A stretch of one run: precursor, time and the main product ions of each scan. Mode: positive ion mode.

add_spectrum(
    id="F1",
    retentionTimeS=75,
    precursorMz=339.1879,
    mz=[91.055, 105.034, 118.065, 130.061, 142.065, 143.078, 144.083, 145.087, 146.062, 163.070, 170.054, 188.069, 189.074, 205.010, 205.095, 206.098, 219.052, 282.270, 305.156, 336.863, 337.102, 337.196],
    intensity=[4, 6, 23, 10, 9, 7, 5, 5, 10, 14, 5, 57, 11, 5, 38, 10, 5, 8, 5, 5, 100, 6]
)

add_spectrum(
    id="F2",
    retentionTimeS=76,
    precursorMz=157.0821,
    mz=[92.858, 95.972, 97.064, 97.988, 109.027, 111.043, 111.080, 112.045, 113.051, 114.061, 116.975, 119.049, 119.084, 121.062, 125.000, 127.034, 136.875, 137.022, 138.025, 142.088, 155.033, 157.081],
    intensity=[2, 2, 3, 3, 4, 4, 5, 3, 2, 2, 3, 2, 2, 2, 2, 3, 2, 100, 16, 2, 12, 32]
)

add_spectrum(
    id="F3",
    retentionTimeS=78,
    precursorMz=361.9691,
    mz=[105.032, 130.976, 133.087, 148.993, 151.038, 155.111, 163.074, 163.966, 164.078, 167.067, 168.949, 185.080, 187.087, 189.122, 243.101, 300.982, 311.987, 318.976, 321.017, 344.963, 351.674, 361.968],
    intensity=[19, 5, 5, 6, 5, 6, 100, 5, 12, 12, 6, 6, 5, 5, 11, 6, 5, 8, 6, 6, 5, 16]
)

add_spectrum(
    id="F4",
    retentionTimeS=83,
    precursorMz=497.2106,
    mz=[125.094, 176.120, 177.084, 178.994, 183.106, 230.168, 251.067, 267.165, 309.226, 311.243, 321.110, 335.187, 337.104, 337.214, 338.104, 339.104, 340.093, 346.322, 355.112, 365.131, 391.038, 416.118],
    intensity=[3, 4, 4, 4, 4, 5, 5, 4, 4, 4, 5, 4, 100, 4, 18, 6, 6, 4, 4, 13, 4, 4]
)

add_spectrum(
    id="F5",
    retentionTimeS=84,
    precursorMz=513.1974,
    mz=[137.024, 147.032, 148.991, 174.051, 182.057, 192.979, 199.058, 210.989, 217.076, 228.999, 293.068, 309.104, 335.092, 341.170, 353.088, 354.088, 359.172, 360.180, 371.100, 372.102, 414.108, 513.194],
    intensity=[9, 11, 16, 8, 8, 18, 22, 12, 19, 8, 8, 11, 8, 8, 100, 14, 16, 9, 25, 11, 8, 11]
)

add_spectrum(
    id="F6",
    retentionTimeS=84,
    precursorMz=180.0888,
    mz=[91.050, 100.034, 107.083, 109.041, 117.034, 118.040, 119.045, 122.036, 125.093, 143.105, 144.112, 147.033, 150.062, 151.006, 159.967, 165.089, 169.088, 171.033, 171.082, 173.046, 178.073, 180.090],
    intensity=[19, 24, 20, 18, 18, 17, 18, 17, 44, 44, 20, 18, 17, 17, 17, 17, 21, 17, 92, 18, 18, 100]
)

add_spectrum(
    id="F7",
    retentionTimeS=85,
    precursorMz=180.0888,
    mz=[97.970, 108.997, 118.050, 123.048, 125.098, 127.004, 128.035, 129.018, 143.104, 144.116, 150.057, 155.037, 157.972, 159.081, 159.970, 162.033, 162.083, 171.083, 172.082, 174.078, 176.017, 180.089],
    intensity=[15, 12, 16, 13, 15, 14, 15, 12, 44, 12, 12, 25, 15, 16, 18, 14, 28, 100, 12, 17, 12, 71]
)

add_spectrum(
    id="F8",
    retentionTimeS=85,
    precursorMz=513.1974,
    mz=[148.989, 166.999, 185.015, 192.977, 199.063, 208.952, 210.990, 229.001, 234.955, 266.175, 294.068, 351.075, 352.099, 353.087, 354.091, 355.095, 359.175, 365.140, 371.101, 372.102, 373.104, 513.201],
    intensity=[9, 12, 7, 9, 14, 6, 13, 21, 6, 7, 6, 9, 6, 100, 22, 8, 14, 7, 34, 17, 8, 13]
)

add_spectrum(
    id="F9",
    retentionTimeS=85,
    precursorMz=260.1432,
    mz=[100.034, 127.986, 130.976, 133.103, 135.069, 143.103, 144.061, 151.070, 156.974, 159.139, 162.077, 170.999, 171.085, 180.090, 181.051, 181.091, 199.063, 217.070, 231.085, 235.087, 243.028, 258.091],
    intensity=[8, 8, 8, 8, 8, 19, 9, 8, 7, 7, 9, 8, 19, 100, 15, 25, 14, 12, 8, 8, 14, 11]
)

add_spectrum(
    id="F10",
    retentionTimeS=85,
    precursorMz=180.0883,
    mz=[91.033, 97.967, 118.048, 123.042, 137.025, 137.061, 138.026, 139.968, 141.019, 141.958, 143.105, 144.108, 150.075, 152.073, 155.032, 156.084, 162.083, 167.032, 169.052, 171.057, 171.082, 180.088],
    intensity=[9, 8, 15, 8, 8, 11, 9, 9, 8, 16, 44, 11, 9, 8, 8, 11, 9, 9, 8, 9, 71, 100]
)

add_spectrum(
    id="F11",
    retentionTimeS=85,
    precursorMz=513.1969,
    mz=[141.023, 145.020, 148.991, 185.012, 192.979, 199.063, 203.026, 210.993, 217.076, 229.001, 247.004, 271.066, 273.080, 351.068, 353.088, 354.086, 355.095, 359.176, 369.083, 371.099, 511.174, 513.195],
    intensity=[8, 6, 14, 11, 23, 12, 7, 15, 18, 14, 9, 6, 6, 9, 100, 17, 17, 12, 14, 34, 7, 11]
)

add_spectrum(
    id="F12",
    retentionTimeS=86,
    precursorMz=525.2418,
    mz=[150.063, 166.159, 178.009, 215.028, 229.111, 248.105, 307.125, 337.105, 338.102, 339.124, 350.045, 356.135, 359.792, 362.092, 363.069, 365.134, 366.137, 367.139, 369.057, 374.142, 393.093, 427.165],
    intensity=[3, 3, 4, 4, 4, 3, 4, 10, 4, 7, 14, 4, 4, 3, 4, 100, 24, 9, 6, 5, 4, 4]
)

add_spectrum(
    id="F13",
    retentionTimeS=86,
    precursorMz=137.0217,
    mz=[97.990, 98.049, 105.998, 107.047, 108.016, 109.027, 109.059, 110.029, 115.004, 117.023, 122.042, 126.097, 127.037, 133.016, 137.021],
    intensity=[5, 6, 5, 4, 4, 13, 6, 4, 4, 5, 6, 4, 12, 4, 100]
)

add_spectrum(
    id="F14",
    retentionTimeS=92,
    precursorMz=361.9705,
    mz=[105.033, 106.040, 133.089, 145.094, 163.074, 164.080, 223.030, 228.993, 236.051, 243.092, 245.063, 251.100, 255.093, 277.103, 283.015, 308.045, 316.081, 320.970, 324.030, 343.095, 343.961, 360.208],
    intensity=[36, 10, 5, 7, 100, 17, 6, 8, 5, 6, 5, 5, 6, 6, 5, 6, 5, 6, 10, 6, 5, 7]
)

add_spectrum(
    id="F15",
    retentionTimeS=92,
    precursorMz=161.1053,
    mz=[89.035, 91.057, 97.968, 105.032, 113.093, 115.053, 116.054, 117.056, 118.055, 127.005, 127.052, 129.045, 139.052, 141.047, 142.061, 143.071, 143.106, 144.079, 145.082, 146.150, 155.056, 157.026],
    intensity=[4, 4, 4, 28, 4, 4, 4, 17, 6, 4, 6, 4, 4, 4, 8, 15, 4, 100, 19, 4, 5, 6]
)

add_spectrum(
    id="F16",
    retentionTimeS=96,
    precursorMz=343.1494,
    mz=[97.099, 105.032, 106.036, 126.041, 150.982, 155.077, 157.076, 159.099, 163.073, 164.011, 164.076, 165.083, 169.081, 177.158, 181.053, 181.083, 183.095, 195.065, 223.102, 224.968, 284.234, 305.198],
    intensity=[4, 54, 6, 4, 4, 4, 3, 4, 100, 4, 11, 7, 4, 4, 4, 13, 12, 4, 4, 3, 5, 4]
)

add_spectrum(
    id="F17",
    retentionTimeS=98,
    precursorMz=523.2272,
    mz=[97.001, 248.876, 258.067, 270.108, 282.103, 313.013, 337.101, 338.102, 350.031, 365.134, 365.201, 366.138, 367.142, 380.103, 398.412, 415.015, 439.135, 480.495, 481.311, 498.495, 507.998, 521.127],
    intensity=[5, 7, 5, 5, 5, 5, 13, 5, 5, 100, 5, 18, 13, 5, 8, 5, 5, 5, 6, 6, 6, 5]
)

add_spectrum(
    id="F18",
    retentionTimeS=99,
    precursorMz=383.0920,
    mz=[137.064, 159.071, 159.096, 178.083, 181.085, 191.062, 193.057, 217.053, 217.091, 219.062, 223.090, 225.078, 225.105, 226.113, 243.011, 256.091, 270.154, 302.086, 313.048, 359.102, 377.155, 383.092],
    intensity=[8, 8, 9, 8, 8, 9, 8, 8, 8, 9, 15, 9, 8, 14, 9, 9, 9, 8, 9, 8, 9, 100]
)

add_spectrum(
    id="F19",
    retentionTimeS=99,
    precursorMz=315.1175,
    mz=[105.032, 141.088, 149.058, 150.061, 151.072, 172.163, 175.005, 177.091, 200.844, 220.127, 225.027, 229.035, 235.096, 238.965, 259.031, 282.166, 293.002, 299.266, 313.161, 313.270],
    intensity=[45, 6, 100, 20, 5, 6, 7, 20, 5, 6, 6, 5, 5, 6, 9, 6, 6, 5, 16, 5]
)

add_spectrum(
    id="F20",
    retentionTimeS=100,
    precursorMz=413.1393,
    mz=[110.081, 121.064, 149.062, 156.079, 160.987, 169.052, 178.091, 181.075, 192.105, 195.026, 225.107, 253.042, 265.019, 272.023, 273.021, 275.045, 312.103, 326.073, 333.181, 368.201, 400.877, 413.140],
    intensity=[8, 11, 9, 8, 8, 10, 8, 8, 8, 8, 9, 10, 15, 8, 9, 9, 8, 8, 12, 9, 11, 100]
)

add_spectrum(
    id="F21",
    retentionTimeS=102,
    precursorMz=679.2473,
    mz=[105.034, 109.026, 201.078, 222.106, 237.069, 283.075, 283.116, 297.162, 332.267, 337.103, 338.108, 344.160, 365.134, 366.137, 367.141, 383.093, 391.085, 393.152, 485.082, 487.779, 582.091, 645.533],
    intensity=[4, 3, 4, 3, 4, 3, 3, 3, 4, 45, 8, 4, 100, 19, 7, 6, 4, 3, 3, 5, 4, 3]
)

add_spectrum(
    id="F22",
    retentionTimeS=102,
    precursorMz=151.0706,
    mz=[91.054, 97.099, 100.036, 105.032, 106.993, 107.045, 107.083, 109.097, 111.081, 125.034, 126.043, 130.045, 132.003, 133.090, 135.074, 135.100, 139.014, 139.054, 141.063, 147.026, 149.059, 151.071],
    intensity=[5, 4, 10, 21, 5, 4, 5, 4, 4, 4, 5, 5, 4, 5, 4, 5, 4, 4, 5, 5, 100, 43]
)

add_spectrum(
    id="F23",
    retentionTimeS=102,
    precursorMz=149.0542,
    mz=[98.975, 99.028, 101.054, 105.032, 106.034, 107.032, 107.057, 108.036, 109.026, 113.061, 117.038, 118.043, 124.031, 126.045, 131.045, 132.002, 133.063, 137.052, 142.093, 147.048, 147.077, 149.058],
    intensity=[3, 5, 4, 26, 4, 4, 4, 3, 3, 4, 10, 5, 4, 5, 3, 11, 4, 3, 4, 4, 4, 100]
)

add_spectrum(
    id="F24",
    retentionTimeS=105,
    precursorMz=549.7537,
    mz=[115.959, 211.107, 221.095, 229.029, 235.092, 239.113, 242.098, 263.132, 267.103, 268.112, 272.112, 329.179, 337.103, 365.130, 395.181, 401.203, 444.233, 508.250, 518.231, 526.992, 538.501, 549.753],
    intensity=[9, 10, 9, 6, 8, 8, 6, 6, 7, 8, 6, 9, 20, 16, 9, 6, 8, 7, 9, 14, 12, 100]
)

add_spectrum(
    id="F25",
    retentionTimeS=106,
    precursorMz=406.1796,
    mz=[163.086, 183.110, 201.095, 211.104, 221.101, 222.086, 225.066, 233.080, 239.110, 243.084, 258.103, 262.127, 276.112, 298.137, 301.133, 308.143, 365.125, 388.172, 388.671, 397.180, 397.674, 406.178],
    intensity=[11, 21, 11, 14, 13, 12, 15, 15, 15, 20, 12, 15, 12, 24, 65, 13, 12, 45, 21, 44, 17, 100]
)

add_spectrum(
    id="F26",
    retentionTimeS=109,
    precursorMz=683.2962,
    mz=[110.069, 213.099, 249.086, 267.101, 337.108, 338.105, 343.149, 345.057, 364.077, 365.131, 366.136, 367.136, 387.993, 401.086, 459.156, 509.079, 536.437, 558.063, 655.655, 667.894, 676.300, 683.297],
    intensity=[35, 7, 11, 6, 25, 20, 6, 7, 6, 59, 41, 8, 7, 6, 6, 6, 7, 6, 7, 6, 6, 100]
)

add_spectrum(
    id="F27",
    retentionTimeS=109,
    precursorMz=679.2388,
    mz=[107.057, 110.071, 178.999, 183.068, 193.107, 207.002, 211.104, 215.095, 220.074, 239.103, 337.103, 338.105, 365.133, 366.135, 367.124, 381.174, 392.120, 414.032, 577.687, 582.312, 676.709, 677.299],
    intensity=[4, 9, 3, 3, 6, 4, 4, 4, 4, 4, 43, 16, 100, 28, 4, 4, 3, 4, 4, 4, 4, 5]
)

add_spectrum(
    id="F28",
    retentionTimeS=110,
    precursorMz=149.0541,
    mz=[95.991, 96.965, 97.007, 105.031, 113.960, 115.004, 117.068, 127.007, 130.004, 131.979, 133.068, 139.033, 147.000, 147.043, 147.119, 149.057],
    intensity=[8, 8, 8, 57, 6, 7, 9, 7, 14, 8, 7, 16, 8, 11, 9, 100]
)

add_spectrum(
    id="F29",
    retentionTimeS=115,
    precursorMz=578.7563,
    mz=[183.108, 193.090, 213.122, 217.110, 239.114, 245.067, 262.115, 267.120, 267.147, 337.102, 338.104, 347.662, 365.129, 366.139, 387.191, 446.671, 453.068, 482.319, 536.233, 539.536, 576.875, 578.759],
    intensity=[14, 6, 6, 6, 9, 7, 8, 27, 10, 7, 10, 6, 13, 12, 6, 6, 6, 7, 9, 8, 8, 100]
)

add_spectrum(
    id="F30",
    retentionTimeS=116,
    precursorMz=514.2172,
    mz=[102.052, 110.069, 130.046, 148.060, 183.111, 235.092, 237.100, 266.120, 267.113, 337.105, 341.672, 343.143, 371.114, 409.159, 440.689, 496.202, 505.220, 505.713, 506.211, 508.240, 512.259, 514.217],
    intensity=[9, 16, 10, 44, 22, 42, 8, 9, 10, 15, 8, 10, 9, 11, 16, 11, 27, 22, 10, 13, 12, 100]
)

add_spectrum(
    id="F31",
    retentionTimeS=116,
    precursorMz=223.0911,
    mz=[106.038, 119.019, 125.061, 126.984, 131.031, 137.052, 141.957, 143.083, 159.083, 181.011, 189.132, 191.076, 203.063, 204.134, 205.084, 208.102, 209.006, 209.090, 221.025, 221.078, 221.131, 223.093],
    intensity=[8, 7, 9, 11, 9, 8, 6, 7, 6, 8, 7, 8, 9, 8, 5, 7, 8, 7, 7, 14, 6, 100]
)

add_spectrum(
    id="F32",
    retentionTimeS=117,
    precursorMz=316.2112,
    mz=[101.020, 102.092, 103.121, 105.032, 106.037, 149.058, 150.061, 176.092, 177.092, 186.107, 193.123, 199.182, 204.132, 216.123, 216.206, 217.213, 242.141, 273.090, 278.170, 291.079, 294.147, 316.216],
    intensity=[6, 5, 9, 39, 6, 100, 13, 11, 13, 10, 6, 13, 8, 14, 9, 7, 5, 5, 5, 6, 6, 29]
)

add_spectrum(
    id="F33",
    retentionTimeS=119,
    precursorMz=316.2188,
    mz=[105.032, 130.000, 130.054, 135.113, 140.048, 149.058, 150.064, 177.087, 178.096, 179.007, 192.034, 204.049, 206.056, 216.115, 222.046, 253.109, 261.066, 261.165, 280.113, 282.183, 300.051, 316.215],
    intensity=[40, 7, 6, 7, 6, 100, 16, 10, 6, 6, 7, 7, 6, 13, 8, 7, 6, 7, 6, 7, 6, 34]
)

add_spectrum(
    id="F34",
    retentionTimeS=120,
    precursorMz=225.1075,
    mz=[105.031, 106.037, 115.054, 135.081, 143.035, 151.035, 154.960, 165.021, 165.090, 173.059, 174.023, 177.052, 183.030, 187.076, 192.034, 197.081, 207.096, 207.136, 209.021, 209.049, 223.092, 225.108],
    intensity=[9, 7, 16, 8, 10, 8, 9, 8, 8, 8, 8, 14, 9, 8, 16, 8, 8, 8, 9, 8, 74, 100]
)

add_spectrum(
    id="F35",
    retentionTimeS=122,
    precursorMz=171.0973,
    mz=[94.030, 109.028, 109.065, 110.032, 111.007, 111.041, 112.017, 120.027, 124.011, 126.123, 127.032, 138.043, 141.052, 142.056, 142.997, 149.058, 151.033, 151.070, 153.090, 161.058, 169.047, 171.100],
    intensity=[10, 19, 22, 7, 33, 11, 8, 7, 8, 8, 14, 10, 100, 13, 9, 8, 8, 13, 19, 9, 62, 39]
)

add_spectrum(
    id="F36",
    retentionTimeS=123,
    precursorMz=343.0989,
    mz=[105.031, 123.043, 137.027, 140.044, 163.073, 164.077, 181.048, 182.053, 183.045, 199.058, 221.066, 231.014, 241.035, 247.151, 257.155, 277.176, 309.063, 317.121, 321.099, 325.090, 326.093, 343.099],
    intensity=[50, 9, 5, 6, 100, 25, 54, 11, 5, 8, 5, 6, 5, 5, 5, 6, 7, 7, 5, 25, 10, 9]
)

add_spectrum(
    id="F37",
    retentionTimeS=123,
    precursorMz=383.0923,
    mz=[105.030, 106.031, 145.061, 170.047, 171.038, 183.100, 187.109, 195.100, 198.104, 201.993, 218.050, 225.051, 233.070, 249.975, 287.090, 295.082, 305.031, 325.073, 336.087, 345.183, 367.126, 383.091],
    intensity=[6, 8, 7, 7, 5, 10, 5, 5, 7, 5, 7, 9, 5, 5, 7, 7, 6, 6, 6, 7, 6, 100]
)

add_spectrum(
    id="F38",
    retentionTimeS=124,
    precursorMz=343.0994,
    mz=[105.032, 106.035, 107.022, 142.088, 147.041, 151.121, 155.069, 163.074, 164.079, 165.017, 169.052, 177.050, 181.048, 182.049, 193.046, 197.125, 243.157, 251.086, 285.076, 322.172, 325.087, 329.183],
    intensity=[48, 5, 4, 4, 4, 4, 4, 100, 15, 4, 4, 5, 29, 5, 13, 5, 4, 4, 6, 5, 5, 4]
)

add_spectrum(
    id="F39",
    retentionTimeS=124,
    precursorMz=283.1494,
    mz=[101.062, 111.009, 123.054, 133.087, 145.102, 149.126, 150.148, 164.988, 169.046, 171.101, 229.087, 231.044, 231.141, 242.079, 243.007, 249.102, 255.146, 259.994, 265.134, 281.035, 281.144, 283.151],
    intensity=[6, 6, 6, 5, 6, 5, 5, 5, 7, 5, 6, 5, 5, 8, 5, 5, 5, 5, 7, 5, 15, 100]
)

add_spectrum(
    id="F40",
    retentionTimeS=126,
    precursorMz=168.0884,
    mz=[103.035, 109.028, 111.007, 112.045, 117.088, 121.049, 122.036, 124.050, 125.983, 126.030, 127.034, 131.105, 132.063, 133.013, 133.067, 148.073, 149.116, 150.117, 151.072, 154.029, 166.113, 168.089],
    intensity=[5, 4, 5, 8, 12, 5, 6, 5, 4, 6, 6, 15, 5, 4, 4, 4, 76, 10, 10, 4, 4, 100]
)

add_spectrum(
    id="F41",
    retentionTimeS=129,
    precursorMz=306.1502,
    mz=[123.035, 137.058, 138.061, 139.065, 155.032, 160.130, 162.999, 170.057, 198.072, 214.092, 218.070, 229.051, 235.087, 251.089, 260.199, 263.039, 265.077, 271.122, 274.115, 285.069, 286.113, 306.150],
    intensity=[13, 74, 48, 14, 8, 10, 8, 8, 9, 10, 9, 8, 8, 8, 8, 8, 8, 8, 13, 8, 13, 100]
)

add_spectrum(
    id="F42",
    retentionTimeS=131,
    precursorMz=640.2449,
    mz=[143.112, 165.993, 174.995, 185.075, 199.098, 225.029, 239.050, 244.075, 281.059, 291.083, 295.107, 306.056, 321.049, 323.145, 328.152, 329.114, 337.106, 365.137, 373.129, 625.531, 638.243, 640.250],
    intensity=[9, 8, 8, 9, 8, 14, 17, 9, 10, 11, 10, 8, 9, 11, 8, 11, 11, 10, 8, 9, 8, 100]
)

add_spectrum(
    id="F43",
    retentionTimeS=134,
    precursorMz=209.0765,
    mz=[99.042, 105.029, 105.063, 120.080, 122.062, 133.063, 135.042, 135.076, 147.077, 149.095, 150.045, 151.075, 153.965, 165.077, 168.095, 175.116, 178.062, 181.084, 192.100, 194.060, 195.058, 209.076],
    intensity=[3, 9, 4, 3, 3, 3, 5, 5, 3, 3, 3, 3, 3, 3, 3, 4, 12, 7, 5, 15, 4, 100]
)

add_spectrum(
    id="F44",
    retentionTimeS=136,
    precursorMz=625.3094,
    mz=[280.123, 281.125, 304.088, 324.113, 337.111, 339.145, 353.189, 364.175, 365.137, 366.131, 395.185, 407.187, 408.177, 425.195, 489.187, 491.252, 508.267, 579.308, 589.289, 590.288, 607.300, 625.315],
    intensity=[7, 5, 4, 5, 5, 4, 5, 4, 8, 5, 4, 12, 4, 8, 4, 5, 9, 4, 7, 4, 7, 100]
)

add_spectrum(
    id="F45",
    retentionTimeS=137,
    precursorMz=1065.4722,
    mz=[197.078, 216.038, 277.150, 300.045, 324.024, 377.148, 390.956, 440.875, 449.128, 452.129, 559.197, 625.322, 646.216, 647.294, 648.298, 649.299, 650.299, 701.184, 709.188, 855.864, 961.226, 1065.482],
    intensity=[4, 3, 4, 4, 4, 4, 4, 4, 4, 4, 4, 4, 4, 100, 39, 9, 4, 4, 4, 4, 4, 11]
)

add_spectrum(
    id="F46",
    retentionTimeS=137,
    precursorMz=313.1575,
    mz=[98.975, 105.031, 149.058, 150.062, 177.092, 179.005, 192.111, 199.138, 208.108, 211.029, 213.088, 223.066, 225.088, 249.114, 257.082, 279.132, 295.128, 295.195, 301.075, 311.147, 311.250, 313.159],
    intensity=[5, 17, 100, 8, 9, 5, 5, 5, 5, 5, 8, 5, 8, 5, 7, 6, 6, 9, 5, 11, 11, 86]
)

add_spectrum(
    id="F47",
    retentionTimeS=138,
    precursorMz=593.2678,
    mz=[137.025, 171.072, 181.050, 192.078, 204.970, 229.123, 251.123, 252.131, 269.824, 277.097, 281.130, 317.079, 322.026, 337.098, 338.121, 343.693, 365.133, 366.132, 366.190, 396.138, 463.157, 590.623],
    intensity=[7, 6, 15, 6, 6, 6, 100, 9, 7, 9, 12, 6, 6, 17, 6, 6, 37, 9, 6, 6, 7, 6]
)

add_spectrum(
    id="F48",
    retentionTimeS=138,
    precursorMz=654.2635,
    mz=[185.081, 209.035, 211.045, 212.034, 235.033, 239.048, 240.026, 251.051, 255.038, 255.064, 257.056, 291.033, 293.062, 311.072, 313.162, 320.068, 337.103, 338.107, 365.135, 636.257, 652.272, 654.266],
    intensity=[3, 4, 5, 3, 3, 6, 3, 3, 3, 2, 4, 3, 2, 3, 3, 2, 37, 12, 3, 3, 5, 100]
)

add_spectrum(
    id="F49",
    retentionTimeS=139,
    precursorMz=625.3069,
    mz=[122.057, 241.073, 243.089, 281.104, 281.140, 283.151, 309.132, 311.145, 324.110, 325.159, 340.105, 364.183, 365.128, 366.136, 407.179, 425.194, 475.250, 509.238, 589.269, 607.293, 623.202, 625.310],
    intensity=[8, 11, 7, 10, 8, 22, 15, 10, 8, 8, 10, 13, 18, 10, 9, 9, 8, 8, 9, 13, 13, 100]
)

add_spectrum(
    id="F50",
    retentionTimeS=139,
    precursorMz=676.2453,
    mz=[105.033, 111.045, 123.044, 130.091, 139.036, 149.057, 163.040, 163.077, 164.095, 222.090, 279.069, 291.086, 292.091, 317.065, 337.102, 338.106, 365.134, 366.136, 374.154, 560.923, 640.250, 676.251],
    intensity=[7, 9, 12, 9, 38, 16, 8, 10, 8, 7, 7, 48, 8, 12, 56, 18, 100, 27, 8, 7, 7, 13]
)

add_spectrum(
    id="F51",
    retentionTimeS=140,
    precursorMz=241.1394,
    mz=[106.040, 106.055, 123.078, 132.101, 137.094, 149.092, 151.071, 158.085, 189.124, 197.042, 197.126, 198.130, 207.132, 211.044, 222.017, 225.072, 225.115, 226.105, 239.026, 239.087, 239.120, 241.139],
    intensity=[8, 8, 18, 21, 11, 9, 17, 9, 10, 8, 51, 10, 8, 8, 10, 7, 10, 8, 9, 17, 15, 100]
)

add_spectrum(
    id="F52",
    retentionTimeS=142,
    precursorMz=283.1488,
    mz=[107.053, 135.079, 139.007, 147.113, 153.051, 155.070, 183.211, 209.119, 224.137, 228.116, 243.050, 245.033, 249.111, 249.141, 259.148, 261.063, 265.142, 266.140, 267.156, 281.132, 281.176, 283.151],
    intensity=[9, 8, 9, 9, 11, 9, 9, 14, 10, 9, 12, 9, 9, 11, 9, 10, 20, 9, 25, 41, 11, 100]
)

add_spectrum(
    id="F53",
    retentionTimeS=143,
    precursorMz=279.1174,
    mz=[115.054, 120.079, 150.943, 151.107, 207.138, 219.101, 221.126, 233.165, 241.015, 242.107, 242.856, 243.121, 244.166, 253.109, 259.020, 259.152, 261.063, 261.103, 262.079, 262.137, 277.114, 279.119],
    intensity=[8, 18, 8, 8, 11, 10, 9, 13, 15, 10, 10, 22, 10, 8, 24, 9, 9, 9, 10, 10, 12, 100]
)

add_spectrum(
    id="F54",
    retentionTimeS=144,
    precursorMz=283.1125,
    mz=[121.064, 125.094, 129.063, 141.118, 144.076, 181.161, 194.053, 195.115, 199.075, 203.037, 203.141, 207.056, 222.079, 226.016, 235.090, 249.147, 259.022, 261.050, 265.105, 265.142, 281.135, 283.113],
    intensity=[8, 7, 5, 5, 5, 5, 5, 5, 5, 6, 5, 7, 5, 5, 5, 9, 6, 8, 8, 6, 34, 100]
)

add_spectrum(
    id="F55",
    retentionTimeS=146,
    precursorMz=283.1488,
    mz=[105.032, 107.016, 109.101, 124.040, 135.113, 145.061, 153.088, 169.966, 182.074, 185.103, 199.039, 200.982, 209.105, 223.138, 226.072, 246.102, 249.116, 265.141, 266.141, 281.097, 281.135, 283.150],
    intensity=[3, 3, 3, 3, 3, 3, 3, 3, 3, 3, 3, 3, 3, 3, 3, 3, 3, 14, 6, 5, 20, 100]
)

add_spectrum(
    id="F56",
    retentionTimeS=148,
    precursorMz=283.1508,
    mz=[105.071, 125.061, 131.052, 145.097, 152.071, 158.992, 173.130, 180.100, 201.124, 227.072, 236.073, 245.092, 247.138, 251.084, 252.090, 260.058, 261.078, 265.139, 266.146, 281.136, 281.182, 283.150],
    intensity=[7, 5, 5, 5, 5, 7, 5, 5, 6, 11, 8, 5, 10, 25, 7, 5, 5, 27, 8, 30, 5, 100]
)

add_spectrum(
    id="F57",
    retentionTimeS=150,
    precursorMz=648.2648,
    mz=[100.038, 105.031, 229.010, 250.046, 265.059, 319.070, 323.080, 323.144, 329.083, 337.103, 338.105, 339.107, 355.142, 365.133, 367.088, 416.165, 469.180, 549.184, 604.253, 621.244, 630.258, 648.266],
    intensity=[4, 4, 4, 4, 4, 4, 4, 5, 4, 53, 5, 4, 4, 7, 6, 4, 4, 4, 4, 6, 11, 100]
)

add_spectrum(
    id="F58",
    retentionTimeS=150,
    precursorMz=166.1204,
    mz=[106.035, 107.055, 108.042, 109.026, 109.052, 109.101, 111.081, 115.049, 119.081, 125.023, 125.992, 134.062, 135.081, 144.960, 146.059, 147.082, 158.060, 164.077, 164.113, 166.121],
    intensity=[6, 6, 7, 9, 14, 8, 8, 7, 7, 7, 10, 6, 6, 8, 8, 5, 7, 7, 7, 100]
)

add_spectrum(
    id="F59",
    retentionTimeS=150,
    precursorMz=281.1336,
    mz=[97.063, 120.972, 121.067, 128.044, 129.063, 133.049, 149.097, 155.176, 178.011, 187.117, 193.060, 194.067, 197.086, 203.113, 218.984, 225.108, 241.131, 249.099, 261.059, 265.139, 279.123, 281.135],
    intensity=[7, 8, 7, 7, 12, 10, 8, 7, 8, 7, 9, 7, 7, 7, 8, 7, 8, 8, 8, 36, 21, 100]
)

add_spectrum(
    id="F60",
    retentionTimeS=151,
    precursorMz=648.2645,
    mz=[224.041, 234.051, 235.060, 238.051, 250.045, 251.051, 263.048, 268.090, 269.076, 276.103, 288.098, 303.077, 305.093, 337.105, 338.100, 365.133, 366.136, 367.079, 400.147, 505.121, 505.162, 648.270],
    intensity=[10, 7, 8, 8, 8, 7, 7, 8, 9, 8, 9, 10, 11, 62, 9, 14, 9, 9, 9, 8, 7, 100]
)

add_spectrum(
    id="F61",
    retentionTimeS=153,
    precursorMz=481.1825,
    mz=[122.036, 133.067, 137.058, 151.040, 166.077, 167.037, 181.090, 191.103, 193.059, 194.068, 195.075, 205.066, 211.073, 212.070, 221.058, 285.109, 297.108, 310.112, 315.121, 327.117, 337.096, 451.175],
    intensity=[16, 12, 90, 18, 15, 11, 13, 11, 11, 17, 14, 12, 12, 11, 20, 15, 29, 11, 100, 14, 18, 16]
)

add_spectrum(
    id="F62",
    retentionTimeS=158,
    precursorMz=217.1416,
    mz=[97.101, 107.084, 117.036, 125.061, 125.095, 126.100, 129.070, 135.044, 145.027, 154.038, 155.047, 155.074, 157.014, 159.076, 163.116, 169.003, 183.097, 187.064, 191.109, 206.998, 215.122, 217.144],
    intensity=[13, 9, 6, 7, 21, 7, 6, 6, 6, 11, 7, 7, 6, 8, 6, 7, 9, 7, 6, 6, 8, 100]
)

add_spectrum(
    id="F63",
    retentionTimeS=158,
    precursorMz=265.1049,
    mz=[105.032, 115.053, 116.060, 120.080, 128.056, 132.053, 136.025, 149.052, 155.054, 161.069, 166.086, 173.057, 190.063, 191.107, 202.084, 203.075, 205.084, 207.097, 217.082, 231.128, 249.112, 265.104],
    intensity=[12, 15, 12, 49, 14, 13, 9, 12, 13, 10, 17, 21, 14, 14, 19, 15, 15, 100, 37, 12, 55, 13]
)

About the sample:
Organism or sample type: Homo sapiens
Mass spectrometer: maXis
Material: skin swab
Dataset: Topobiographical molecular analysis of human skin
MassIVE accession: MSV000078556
